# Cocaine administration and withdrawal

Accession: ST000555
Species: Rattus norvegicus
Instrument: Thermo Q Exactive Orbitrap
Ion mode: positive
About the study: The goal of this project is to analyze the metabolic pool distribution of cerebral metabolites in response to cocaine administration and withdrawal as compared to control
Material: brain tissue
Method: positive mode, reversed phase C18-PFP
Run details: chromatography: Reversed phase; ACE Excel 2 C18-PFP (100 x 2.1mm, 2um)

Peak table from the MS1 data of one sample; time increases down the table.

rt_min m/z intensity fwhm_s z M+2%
3.10 976.2 7.7e4 3 - -
3.10 799.5 3.9e4 5 - -
3.10 809.0 3.9e4 3 - -
3.10 798.4 3.2e4 2 - -
3.10 969.4 3.2e4 4 - -
3.10 861.1 2.7e4 7 - -
3.10 858.3 2.6e4 2 - -
3.10 277.1 2.6e4 6 - -
3.10 155.1 6.2e4 7 - -
3.10 348.1 4.7e4 2 1 -
3.10 629.0 4.2e4 2 - -
3.10 273.2 3.9e4 2 - -
3.10 643.0 3.2e4 3 - -
3.10 921.3 2.9e4 6 - -
3.10 792.9 2.9e4 4 1 -
3.10 629.8 2.8e4 2 - -
3.10 781.1 2.7e4 2 - -
3.10 889.6 2.7e4 5 1 -
3.10 692.7 2.7e4 4 - -
3.10 830.3 2.5e4 8 - -
3.11 138.2 9.9e4 2 - -
3.11 823.5 7.3e4 4 - -
3.11 660.0 6.4e4 3 - -
3.11 692.2 6.4e4 2 - -
3.11 785.5 5.1e4 3 - -
3.11 638.7 4.8e4 3 - -
3.11 867.0 4.4e4 2 - -
3.11 605.9 4.1e4 5 - -
3.11 284.0 4.0e4 3 - -
3.11 920.9 4.0e4 2 1 -
3.11 896.6 3.9e4 2 - -
3.11 738.6 3.7e4 4 - -
3.11 747.8 3.7e4 7 - -
3.11 832.2 2.9e4 4 - -
3.11 868.3 2.9e4 2 - -
3.11 917.6 2.8e4 2 - -
3.11 740.1 2.7e4 4 - -
3.11 838.8 2.5e4 8 - -
3.11 715.0 2.4e4 3 - -
3.11 570.6 8.5e4 3 - -
